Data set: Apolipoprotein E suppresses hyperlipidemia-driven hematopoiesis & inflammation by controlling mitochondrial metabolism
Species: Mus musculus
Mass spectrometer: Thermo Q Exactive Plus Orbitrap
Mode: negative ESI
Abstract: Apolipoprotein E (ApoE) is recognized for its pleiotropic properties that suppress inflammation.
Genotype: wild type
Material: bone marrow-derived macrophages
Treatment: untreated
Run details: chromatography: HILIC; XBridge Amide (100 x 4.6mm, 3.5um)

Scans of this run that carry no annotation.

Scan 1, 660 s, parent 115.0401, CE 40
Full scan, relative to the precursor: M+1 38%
{"ms2": [[71.0504, 100], [115.0402, 85], [97.0293, 26]]}

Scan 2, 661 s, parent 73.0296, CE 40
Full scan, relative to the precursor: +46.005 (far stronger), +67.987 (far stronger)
{"ms2": [[68.0709, 100]]}

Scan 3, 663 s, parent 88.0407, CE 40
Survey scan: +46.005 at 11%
{"ms2": [[88.0408, 100], [59.0137, 1]]}

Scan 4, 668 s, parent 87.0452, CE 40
{"ms2": [[53.6775, 100]]}

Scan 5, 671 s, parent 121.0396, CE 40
{"ms2": [[59.0138, 100], [78.9672, 47]]}

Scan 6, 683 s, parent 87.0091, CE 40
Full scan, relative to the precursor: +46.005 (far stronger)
{"ms2": [[87.0092, 100], [50.6642, 13]]}

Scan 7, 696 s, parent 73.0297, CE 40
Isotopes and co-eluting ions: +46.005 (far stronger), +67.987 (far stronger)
{"ms2": [[62.0562, 100]]}

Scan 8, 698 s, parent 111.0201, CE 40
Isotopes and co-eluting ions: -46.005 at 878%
{"ms2": [[111.0202, 100], [78.9595, 10]]}

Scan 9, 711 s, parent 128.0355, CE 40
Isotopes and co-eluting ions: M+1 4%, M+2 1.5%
{"ms2": [[128.0356, 100], [127.8972, 3], [128.0103, 3], [128.0724, 2]]}

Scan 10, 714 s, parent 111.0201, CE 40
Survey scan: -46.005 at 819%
{"ms2": [[111.0202, 100], [81.9907, 6], [102.3810, 6], [79.0083, 5], [99.7799, 5], [71.6910, 5], [65.6719, 5], [57.6614, 5], [59.5410, 5], [56.8710, 4], [56.6946, 4], [53.1590, 4]]}

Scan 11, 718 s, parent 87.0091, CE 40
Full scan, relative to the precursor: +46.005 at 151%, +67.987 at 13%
{"ms2": [[87.0091, 100], [59.0136, 16], [61.0025, 12]]}

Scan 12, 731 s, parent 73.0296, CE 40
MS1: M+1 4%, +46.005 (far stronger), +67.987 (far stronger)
{"ms2": [[73.0297, 100], [55.5028, 3]]}

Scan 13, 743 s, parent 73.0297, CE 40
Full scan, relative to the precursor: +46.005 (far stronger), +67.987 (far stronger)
{"ms2": [[73.0297, 100], [61.3439, 3]]}

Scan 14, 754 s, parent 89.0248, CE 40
{"ms2": [[89.0248, 100], [60.9931, 44]]}

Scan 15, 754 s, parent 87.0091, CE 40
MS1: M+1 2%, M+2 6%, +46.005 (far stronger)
{"ms2": [[87.0092, 100], [58.4522, 10]]}

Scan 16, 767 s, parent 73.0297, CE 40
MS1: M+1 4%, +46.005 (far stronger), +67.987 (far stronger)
{"ms2": [[73.0297, 100], [50.0565, 2]]}

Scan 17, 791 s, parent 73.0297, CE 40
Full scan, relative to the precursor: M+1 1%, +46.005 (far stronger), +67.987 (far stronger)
{"ms2": [[73.0297, 100], [51.2964, 3]]}

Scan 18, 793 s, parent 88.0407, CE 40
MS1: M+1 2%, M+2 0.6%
{"ms2": [[88.0408, 100], [51.2052, 1]]}

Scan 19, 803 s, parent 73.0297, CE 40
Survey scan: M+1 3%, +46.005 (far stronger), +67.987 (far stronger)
{"ms2": [[73.0297, 100], [55.8585, 3]]}

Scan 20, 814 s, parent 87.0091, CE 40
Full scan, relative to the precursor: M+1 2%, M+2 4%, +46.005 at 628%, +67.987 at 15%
{"ms2": [[87.0091, 100], [83.6343, 11], [82.4599, 11], [68.2856, 10], [55.1732, 9], [65.8626, 9]]}

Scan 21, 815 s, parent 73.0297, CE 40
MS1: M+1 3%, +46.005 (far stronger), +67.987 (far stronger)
{"ms2": [[73.0297, 100], [63.8954, 3]]}

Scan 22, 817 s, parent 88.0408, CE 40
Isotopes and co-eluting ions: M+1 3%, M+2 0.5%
{"ms2": [[88.0408, 100]]}

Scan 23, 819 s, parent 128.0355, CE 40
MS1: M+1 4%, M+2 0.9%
{"ms2": [[128.0356, 100], [128.0107, 3]]}

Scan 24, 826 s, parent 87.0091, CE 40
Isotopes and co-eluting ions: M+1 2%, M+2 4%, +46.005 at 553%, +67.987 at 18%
{"ms2": [[87.0091, 100], [62.9023, 12], [60.1247, 11], [84.3158, 11]]}

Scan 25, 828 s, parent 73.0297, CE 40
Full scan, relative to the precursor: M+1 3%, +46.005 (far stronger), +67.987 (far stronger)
{"ms2": [[73.0297, 100], [55.4892, 3]]}

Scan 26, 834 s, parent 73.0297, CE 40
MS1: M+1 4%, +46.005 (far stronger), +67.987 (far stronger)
{"ms2": [[56.6662, 100]]}

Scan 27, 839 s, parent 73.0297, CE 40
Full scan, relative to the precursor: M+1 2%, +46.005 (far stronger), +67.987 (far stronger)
{"ms2": [[73.0297, 100], [72.9934, 6]]}

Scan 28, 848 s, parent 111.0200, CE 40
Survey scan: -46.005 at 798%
{"ms2": [[111.0204, 100], [67.0189, 10]]}

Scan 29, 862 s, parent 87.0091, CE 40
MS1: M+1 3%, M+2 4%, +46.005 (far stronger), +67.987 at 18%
{"ms2": [[87.0091, 100], [87.0455, 15]]}

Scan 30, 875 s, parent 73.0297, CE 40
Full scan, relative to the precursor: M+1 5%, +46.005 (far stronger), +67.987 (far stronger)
{"ms2": [[73.0297, 100], [72.9934, 7]]}

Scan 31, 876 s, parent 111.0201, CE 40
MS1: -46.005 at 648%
{"ms2": [[111.0202, 100], [67.0189, 16], [92.3745, 7], [95.7948, 7], [59.4254, 7], [91.4234, 6], [70.1622, 6], [57.4730, 6], [51.7466, 6], [80.2398, 6]]}

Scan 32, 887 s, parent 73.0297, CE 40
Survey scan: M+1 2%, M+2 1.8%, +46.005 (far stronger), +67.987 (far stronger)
{"ms2": [[73.0297, 100], [57.6128, 3]]}

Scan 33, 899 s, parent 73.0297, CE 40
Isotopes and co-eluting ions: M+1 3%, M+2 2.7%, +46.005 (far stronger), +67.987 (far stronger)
{"ms2": [[73.0297, 100], [57.4212, 3]]}

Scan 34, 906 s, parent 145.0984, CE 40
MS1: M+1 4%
{"ms2": [[145.0986, 100], [63.7431, 1]]}

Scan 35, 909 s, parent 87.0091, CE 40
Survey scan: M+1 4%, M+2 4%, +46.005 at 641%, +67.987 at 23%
{"ms2": [[87.0091, 100], [64.9152, 13], [73.0063, 11]]}

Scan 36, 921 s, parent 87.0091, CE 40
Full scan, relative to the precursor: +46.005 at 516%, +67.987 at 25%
{"ms2": [[87.0092, 100], [83.4617, 21], [51.7109, 18], [60.1068, 17]]}

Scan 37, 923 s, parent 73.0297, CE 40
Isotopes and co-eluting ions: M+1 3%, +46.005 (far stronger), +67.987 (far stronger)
{"ms2": [[70.3656, 100]]}

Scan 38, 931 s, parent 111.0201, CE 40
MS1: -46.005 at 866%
{"ms2": [[111.0202, 100], [96.0510, 6], [56.9721, 5]]}

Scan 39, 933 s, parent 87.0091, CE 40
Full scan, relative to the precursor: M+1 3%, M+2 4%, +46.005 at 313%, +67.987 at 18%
{"ms2": [[87.0090, 100], [75.5557, 15], [76.3898, 15], [60.1595, 13], [78.1389, 13], [66.4099, 13], [57.6269, 13], [56.3580, 12]]}

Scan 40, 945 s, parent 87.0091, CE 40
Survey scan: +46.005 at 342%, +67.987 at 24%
{"ms2": [[87.0092, 100], [50.9055, 14], [64.9199, 12]]}
